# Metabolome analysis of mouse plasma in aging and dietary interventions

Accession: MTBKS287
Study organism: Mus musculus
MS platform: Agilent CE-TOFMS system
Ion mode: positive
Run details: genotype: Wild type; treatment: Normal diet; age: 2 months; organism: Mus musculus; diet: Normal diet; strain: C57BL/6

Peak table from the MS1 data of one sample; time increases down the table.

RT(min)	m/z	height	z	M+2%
42.51	66.413	6.0e3	-	-
42.52	68.020	4.0e3	-	-
42.52	97.202	2.7e3	-	-
42.56	65.967	9.5e3	-	-
42.58	425.220	6.8e3	-	-
42.58	66.945	3.3e3	-	-
42.58	64.020	3.0e3	-	-
42.60	65.831	1.2e4	-	-
42.60	129.033	5.3e3	-	-
42.61	165.063	6.4e3	-	-
42.62	297.245	2.7e3	-	-
42.64	68.997	4.9e3	-	-
42.64	83.149	2.6e3	-	-
42.65	66.221	9.0e3	-	-
42.67	66.188	1.3e4	-	-
42.67	68.013	3.9e3	-	-
42.67	66.926	3.5e3	-	-
42.67	67.257	2.9e3	-	-
42.67	67.294	2.8e3	-	-
42.68	66.653	4.5e3	-	-
42.68	182.033	3.5e3	-	-
42.68	87.079	2.9e3	-	-
42.72	66.714	4.1e3	-	-
42.75	83.149	2.6e3	-	-
42.76	67.323	2.6e3	-	-
42.78	135.023	3.4e3	-	-
42.79	64.017	3.3e3	-	-
42.80	66.024	8.9e3	-	-
42.84	65.902	1.0e4	-	-
42.84	68.998	5.3e3	-	-
42.85	65.996	9.2e3	-	-
42.85	66.281	7.5e3	-	-
42.85	66.441	5.9e3	-	-
42.86	117.010	2.7e3	-	-
42.89	116.986	4.5e3	-	-
42.90	64.018	3.2e3	-	-
42.91	153.031	7.1e3	-	-
42.91	67.280	2.8e3	-	-
42.94	66.324	6.7e3	-	-
42.97	67.413	2.5e3	-	-
42.99	297.239	3.0e3	-	-
43.01	125.039	3.0e3	-	-
43.05	135.028	3.3e3	-	-
43.05	64.976	2.8e3	-	-
43.09	66.029	8.7e3	-	-
43.09	68.021	4.1e3	-	-
43.09	67.257	2.8e3	-	-
43.09	87.080	2.6e3	-	-
43.10	66.945	3.2e3	-	-
43.10	67.238	2.9e3	-	-
43.10	67.299	2.8e3	-	-
43.12	66.823	3.6e3	-	-
43.14	66.756	4.1e3	-	-
43.14	107.069	3.9e3	-	-
43.15	55.037	1.0e4	-	-
43.15	425.220	7.0e3	-	-
43.15	66.794	3.9e3	-	-
43.16	66.230	8.3e3	-	-
43.16	66.879	3.5e3	-	-
43.17	64.980	2.5e3	-	-
43.18	182.033	3.3e3	-	-
43.19	107.072	3.5e3	-	-
43.21	67.379	2.6e3	-	-
43.22	83.149	2.5e3	-	-
43.25	107.069	3.8e3	-	-
43.26	67.138	4.3e3	-	-
43.27	66.024	8.9e3	-	-
43.29	68.024	3.9e3	-	-
43.30	55.037	9.9e3	-	-
43.30	66.324	6.7e3	-	-
43.31	97.212	2.7e3	-	-
43.31	297.239	2.7e3	-	-
43.34	68.072	2.8e3	-	-
43.37	66.029	8.7e3	-	-
43.39	66.700	4.2e3	-	-
43.40	125.039	2.9e3	-	-
43.41	97.171	8.3e3	-	-
43.42	107.073	4.0e3	-	-
43.44	64.979	2.6e3	-	-
43.46	425.213	6.6e3	1	-
43.47	182.033	3.5e3	-	-
43.52	65.780	1.2e4	-	-
43.52	66.206	9.9e3	-	-
43.54	116.991	5.6e3	-	-
43.54	162.996	4.5e3	-	-
43.54	135.028	3.3e3	-	-
43.54	97.216	3.2e3	-	-
43.56	65.991	9.2e3	-	-
43.57	66.954	3.2e3	-	-
43.59	135.023	3.6e3	-	-
43.61	153.031	7.2e3	-	-
43.62	65.893	1.1e4	-	-
43.62	66.352	6.3e3	-	-
43.62	66.625	4.5e3	-	-
43.64	67.460	2.6e3	-	-
43.65	135.027	3.2e3	-	-
43.66	297.239	2.7e3	-	-
43.68	66.643	4.8e3	-	-
43.68	67.021	3.2e3	-	-
43.68	87.080	2.7e3	-	-
43.70	66.160	1.3e4	-	-
43.70	67.304	2.6e3	-	-
43.72	66.988	3.1e3	-	-
43.74	267.229	2.6e3	-	-
43.75	162.990	4.1e3	-	-
43.75	66.771	4.0e3	-	-
43.76	425.220	6.4e3	-	-
43.76	297.239	2.9e3	-	-
43.77	165.063	6.0e3	-	-
43.77	107.069	4.1e3	-	-
43.78	66.282	7.4e3	-	-
43.82	65.841	1.2e4	-	-
43.82	68.017	4.2e3	-	-
43.84	66.955	3.3e3	-	-
43.86	66.936	3.4e3	-	-
43.86	457.353	3.0e3	-	-
43.87	311.254	5.2e3	-	-
43.91	67.294	2.8e3	-	-
43.94	385.291	2.8e3	-	-
43.96	64.017	3.3e3	-	-
43.98	107.072	3.8e3	-	-
43.99	67.200	3.0e3	-	-
43.99	67.243	2.9e3	-	-
43.99	297.245	2.7e3	1	-
44.04	153.031	7.0e3	-	-
44.04	68.021	4.2e3	-	-
44.06	66.794	3.9e3	-	-
44.10	66.530	5.3e3	-	-
44.12	425.219	6.9e3	-	-
44.14	135.027	3.3e3	-	-
44.15	66.427	5.7e3	-	-
44.15	66.657	4.3e3	-	-
44.20	107.069	3.7e3	-	-
44.21	67.167	3.4e3	-	-
44.22	425.213	6.8e3	-	-
44.22	66.465	5.9e3	-	-
44.24	64.980	2.8e3	-	-
44.25	87.080	2.6e3	-	-
44.26	162.995	4.8e3	-	-
44.26	84.961	3.1e3	-	-
44.27	66.230	8.2e3	-	-
44.27	66.615	4.6e3	-	-
44.29	66.568	4.9e3	-	-
44.29	64.985	3.0e3	-	-
44.32	66.870	3.5e3	-	-
44.32	64.019	3.1e3	-	-
44.35	153.031	7.4e3	-	-
44.35	162.991	4.5e3	-	-
44.35	84.959	2.7e3	-	-
44.36	66.160	1.3e4	-	-
44.36	67.304	2.8e3	-	-
44.36	67.323	2.6e3	-	-
44.37	66.578	4.8e3	-	-
44.37	135.023	3.2e3	-	-
44.39	107.069	4.3e3	-	-
44.39	67.219	3.1e3	-	-
44.39	87.080	2.6e3	-	-
44.40	66.024	8.8e3	-	-
44.44	66.441	5.7e3	-	-
44.44	66.597	4.9e3	-	-
44.44	67.314	2.7e3	-	-
44.45	67.021	3.3e3	-	-
44.47	182.033	3.3e3	-	-
44.48	67.138	4.2e3	-	-
44.50	162.995	3.9e3	-	-
44.50	84.963	3.1e3	-	-
44.51	107.069	3.3e3	-	-
44.51	297.239	3.0e3	-	-
44.52	66.253	7.8e3	-	-
44.54	67.162	3.5e3	-	-
44.56	66.277	7.4e3	-	-
44.57	68.023	4.0e3	-	-
44.57	66.822	3.7e3	-	-
44.60	83.149	2.7e3	-	-
44.61	66.000	8.8e3	-	-
44.62	67.238	2.9e3	-	-
44.64	68.019	3.9e3	-	-
44.65	425.213	6.7e3	-	-
44.65	162.991	4.5e3	-	-
44.66	66.024	9.0e3	-	-
44.66	66.230	8.5e3	-	-
44.70	67.257	2.7e3	-	-
44.76	107.069	3.9e3	-	-
44.77	107.073	3.8e3	-	-
44.78	66.196	9.9e3	-	-
44.78	66.314	7.1e3	-	-
44.78	425.219	6.8e3	-	-
44.79	55.037	1.1e4	-	-
44.79	67.026	3.2e3	-	-
44.84	457.353	3.2e3	-	-
44.86	162.995	4.4e3	-	-
44.86	135.023	3.4e3	-	-
44.86	84.962	3.1e3	-	-
44.87	116.991	5.5e3	-	-
44.90	67.190	3.2e3	-	-
44.90	67.342	2.6e3	-	-
44.91	107.073	4.0e3	-	-
44.94	129.033	5.1e3	-	-
44.95	66.897	3.6e3	-	-
44.96	297.239	2.9e3	-	-
